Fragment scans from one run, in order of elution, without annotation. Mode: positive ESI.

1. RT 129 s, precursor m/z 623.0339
mz:331.9547 rel:189
mz:393.9709 rel:325
mz:413.9767 rel:214
mz:455.9878 rel:225
mz:475.9936 rel:302
mz:477.9913 rel:307
mz:540.0052 rel:853
mz:558.0173 rel:289
mz:623.0330 rel:999

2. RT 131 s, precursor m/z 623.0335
mz:331.9520 rel:210
mz:393.9698 rel:359
mz:413.9752 rel:192
mz:415.9726 rel:217
mz:455.9857 rel:220
mz:475.9937 rel:284
mz:477.9889 rel:350
mz:540.0057 rel:766
mz:558.0174 rel:327
mz:623.0308 rel:999

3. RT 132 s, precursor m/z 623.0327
mz:331.9529 rel:193
mz:393.9691 rel:305
mz:415.9727 rel:181
mz:455.9876 rel:232
mz:475.9943 rel:245
mz:477.9867 rel:325
mz:540.0062 rel:826
mz:558.0158 rel:347
mz:623.0306 rel:999

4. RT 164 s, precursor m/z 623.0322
mz:289.9417 rel:177
mz:331.9532 rel:257
mz:393.9713 rel:363
mz:413.9767 rel:286
mz:455.9864 rel:399
mz:475.9944 rel:252
mz:477.9899 rel:477
mz:540.0066 rel:961
mz:558.0173 rel:377
mz:623.0325 rel:999

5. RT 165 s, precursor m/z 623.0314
mz:289.9453 rel:168
mz:331.9541 rel:180
mz:393.9702 rel:382
mz:413.9754 rel:245
mz:415.9723 rel:187
mz:455.9895 rel:195
mz:475.9956 rel:231
mz:477.9910 rel:309
mz:540.0065 rel:999
mz:558.0170 rel:300
mz:623.0329 rel:898

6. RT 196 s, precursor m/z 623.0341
mz:393.9702 rel:328
mz:413.9779 rel:216
mz:455.9868 rel:231
mz:475.9940 rel:320
mz:477.9903 rel:413
mz:540.0073 rel:835
mz:558.0159 rel:326
mz:623.0324 rel:999

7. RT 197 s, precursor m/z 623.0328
mz:331.9538 rel:286
mz:393.9698 rel:363
mz:413.9767 rel:185
mz:455.9892 rel:183
mz:475.9934 rel:256
mz:477.9897 rel:359
mz:540.0067 rel:738
mz:558.0184 rel:217
mz:623.0334 rel:999

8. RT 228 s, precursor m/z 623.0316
mz:331.9537 rel:219
mz:393.9721 rel:258
mz:413.9754 rel:216
mz:415.9721 rel:211
mz:475.9933 rel:301
mz:477.9890 rel:462
mz:540.0064 rel:804
mz:558.0166 rel:324
mz:623.0316 rel:999

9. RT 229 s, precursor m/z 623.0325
mz:331.9527 rel:200
mz:393.9707 rel:365
mz:413.9778 rel:256
mz:415.9730 rel:185
mz:455.9875 rel:306
mz:475.9947 rel:231
mz:477.9899 rel:564
mz:540.0066 rel:905
mz:558.0186 rel:367
mz:623.0327 rel:999

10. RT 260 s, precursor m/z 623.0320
mz:413.9758 rel:320
mz:455.9881 rel:268
mz:475.9937 rel:322
mz:477.9896 rel:431
mz:540.0052 rel:999
mz:558.0156 rel:387
mz:623.0332 rel:990

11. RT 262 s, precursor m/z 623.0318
mz:393.9711 rel:285
mz:413.9751 rel:269
mz:477.9901 rel:373
mz:540.0068 rel:791
mz:558.0170 rel:284
mz:623.0328 rel:999

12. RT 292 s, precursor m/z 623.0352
mz:393.9704 rel:354
mz:455.9866 rel:268
mz:475.9942 rel:282
mz:477.9888 rel:470
mz:540.0062 rel:896
mz:558.0145 rel:248
mz:623.0308 rel:999

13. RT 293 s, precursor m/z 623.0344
mz:393.9716 rel:342
mz:455.9875 rel:267
mz:475.9929 rel:233
mz:477.9903 rel:396
mz:540.0052 rel:845
mz:558.0172 rel:409
mz:623.0311 rel:999

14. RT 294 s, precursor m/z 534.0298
mz:127.0326 rel:999
mz:128.0363 rel:60
mz:129.0284 rel:46
mz:139.0321 rel:47
mz:154.0431 rel:30
mz:200.0493 rel:83
mz:202.0644 rel:27
mz:532.0319 rel:392
mz:534.0303 rel:406

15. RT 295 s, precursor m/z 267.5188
mz:104.0170 rel:61
mz:127.0328 rel:999
mz:128.0368 rel:54
mz:184.9600 rel:644
mz:185.9624 rel:53
mz:186.9577 rel:642
mz:187.9607 rel:52
mz:200.0486 rel:81
mz:202.0659 rel:56

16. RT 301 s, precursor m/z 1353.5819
mz:126.0551 rel:231
mz:138.0551 rel:207
mz:144.0656 rel:240
mz:168.0656 rel:139
mz:186.0765 rel:695
mz:187.0803 rel:54
mz:204.0869 rel:999
mz:205.0900 rel:85
mz:217.1187 rel:473
mz:218.1206 rel:58
mz:316.1871 rel:90
mz:420.1989 rel:36
mz:1353.5886 rel:48

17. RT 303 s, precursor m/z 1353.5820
mz:126.0550 rel:227
mz:138.0551 rel:199
mz:144.0660 rel:289
mz:168.0657 rel:132
mz:186.0761 rel:663
mz:187.0788 rel:73
mz:204.0868 rel:999
mz:205.0908 rel:106
mz:217.1184 rel:496
mz:218.1213 rel:50
mz:316.1864 rel:71

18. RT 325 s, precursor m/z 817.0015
mz:162.0044 rel:32
mz:274.9199 rel:15
mz:276.9179 rel:16
mz:330.9751 rel:633
mz:331.9782 rel:76
mz:332.9729 rel:603
mz:333.9759 rel:66
mz:334.9704 rel:19
mz:362.9475 rel:24
mz:364.9450 rel:26
mz:390.9790 rel:16
mz:392.9761 rel:22
mz:408.0051 rel:988
mz:409.0079 rel:155
mz:410.0030 rel:999
mz:411.0057 rel:150
mz:412.0015 rel:51

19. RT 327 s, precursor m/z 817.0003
mz:77.0062 rel:10
mz:162.0041 rel:24
mz:274.9196 rel:20
mz:276.9176 rel:16
mz:330.9747 rel:646
mz:331.9778 rel:79
mz:332.9731 rel:586
mz:333.9753 rel:67
mz:334.9704 rel:16
mz:362.9477 rel:29
mz:364.9451 rel:26
mz:390.9789 rel:21
mz:392.9763 rel:22
mz:408.0047 rel:979
mz:409.0074 rel:145
mz:410.0027 rel:999
mz:411.0052 rel:146
mz:412.0002 rel:46

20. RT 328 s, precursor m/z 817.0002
mz:76.0219 rel:12
mz:77.0061 rel:19
mz:162.0040 rel:40
mz:274.9184 rel:16
mz:276.9167 rel:20
mz:330.9745 rel:744
mz:331.9775 rel:102
mz:332.9723 rel:714
mz:333.9757 rel:77
mz:334.9706 rel:21
mz:362.9476 rel:33
mz:364.9454 rel:28
mz:390.9788 rel:27
mz:392.9755 rel:21
mz:408.0041 rel:999
mz:409.0071 rel:157
mz:410.0020 rel:998
mz:411.0048 rel:142
mz:411.9995 rel:57

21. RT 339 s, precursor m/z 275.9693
mz:184.9597 rel:909
mz:185.9631 rel:73
mz:186.9576 rel:999
mz:187.9612 rel:79
mz:199.9527 rel:27
mz:227.9661 rel:46
mz:229.9633 rel:57
mz:238.9575 rel:32
mz:240.9554 rel:36
mz:255.9605 rel:113
mz:257.9584 rel:139
mz:274.2019 rel:37

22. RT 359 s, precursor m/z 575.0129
mz:95.0612 rel:62
mz:138.0663 rel:119
mz:140.0378 rel:594
mz:142.0346 rel:27
mz:166.0173 rel:25
mz:195.0438 rel:39
mz:195.0874 rel:35
mz:241.0313 rel:999
mz:242.0336 rel:100
mz:243.0279 rel:84
mz:344.0403 rel:37
mz:344.0845 rel:34
mz:573.0588 rel:90

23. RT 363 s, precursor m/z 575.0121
mz:95.0606 rel:77
mz:122.0267 rel:40
mz:138.0661 rel:190
mz:140.0376 rel:613
mz:166.0169 rel:48
mz:195.0427 rel:43
mz:195.0887 rel:44
mz:241.0310 rel:999
mz:242.0339 rel:72
mz:243.0269 rel:127
mz:344.0847 rel:61
mz:573.0579 rel:145

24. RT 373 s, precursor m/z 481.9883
mz:77.0061 rel:58
mz:102.0189 rel:107
mz:104.0171 rel:117
mz:148.0063 rel:999
mz:149.0092 rel:62
mz:332.9720 rel:52

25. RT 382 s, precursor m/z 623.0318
mz:393.9686 rel:292
mz:455.9870 rel:245
mz:475.9954 rel:239
mz:477.9893 rel:344
mz:540.0063 rel:642
mz:558.0143 rel:254
mz:623.0311 rel:999

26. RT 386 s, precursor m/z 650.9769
mz:77.0062 rel:71
mz:104.0168 rel:263
mz:133.9731 rel:76
mz:135.0683 rel:227
mz:162.0040 rel:208
mz:179.0303 rel:43
mz:184.9595 rel:37
mz:186.9573 rel:34
mz:213.9860 rel:999
mz:214.9889 rel:81
mz:215.9839 rel:934
mz:216.9875 rel:60
mz:316.9951 rel:183
mz:317.9985 rel:35
mz:318.9930 rel:214
mz:330.9749 rel:380
mz:331.9783 rel:62
mz:332.9729 rel:416
mz:333.9755 rel:49
mz:408.0061 rel:38
mz:648.9777 rel:323
mz:650.9763 rel:704

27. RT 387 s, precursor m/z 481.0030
mz:77.0062 rel:121
mz:101.0350 rel:60
mz:147.0223 rel:999
mz:148.0251 rel:67
mz:202.9521 rel:107
mz:330.9754 rel:49
mz:332.9722 rel:65

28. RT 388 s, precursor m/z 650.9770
mz:77.0059 rel:63
mz:104.0168 rel:303
mz:133.9727 rel:76
mz:134.0597 rel:23
mz:135.0678 rel:238
mz:136.0706 rel:26
mz:162.0036 rel:170
mz:179.0312 rel:56
mz:184.9595 rel:30
mz:186.9570 rel:25
mz:213.9861 rel:999
mz:214.9899 rel:99
mz:215.9838 rel:946
mz:216.9870 rel:104
mz:316.9952 rel:226
mz:317.9985 rel:34
mz:318.9939 rel:205
mz:319.9950 rel:25
mz:330.9746 rel:373
mz:331.9769 rel:46
mz:332.9724 rel:364
mz:333.9757 rel:35
mz:408.0045 rel:41
mz:410.0024 rel:40
mz:420.0025 rel:30
mz:422.0040 rel:27
mz:648.9777 rel:299
mz:650.9762 rel:763

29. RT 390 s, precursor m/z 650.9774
mz:77.0059 rel:77
mz:104.0166 rel:309
mz:133.9733 rel:88
mz:135.0679 rel:256
mz:162.0042 rel:225
mz:179.0303 rel:57
mz:184.9599 rel:38
mz:213.9860 rel:999
mz:214.9896 rel:98
mz:215.9843 rel:969
mz:216.9882 rel:66
mz:316.9951 rel:235
mz:317.9976 rel:31
mz:318.9935 rel:200
mz:319.9963 rel:27
mz:330.9748 rel:428
mz:331.9784 rel:59
mz:332.9727 rel:393
mz:333.9749 rel:43
mz:408.0040 rel:27
mz:410.0018 rel:30
mz:420.0055 rel:35
mz:422.0052 rel:28
mz:648.9785 rel:298
mz:650.9764 rel:699

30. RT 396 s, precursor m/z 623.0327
mz:393.9713 rel:324
mz:477.9898 rel:426
mz:540.0076 rel:748
mz:558.0162 rel:384
mz:623.0304 rel:999

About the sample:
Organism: Aplysinella (sponge)
Run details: setting: Guam; method: C18 reversed phase, positive ESI, Bruker ImpactII Qq-TOF; material: frozen sponge tissue; extract: dichloromethane-methanol (1:1)
Dataset: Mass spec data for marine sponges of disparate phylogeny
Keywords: Marine sponge, Natural products
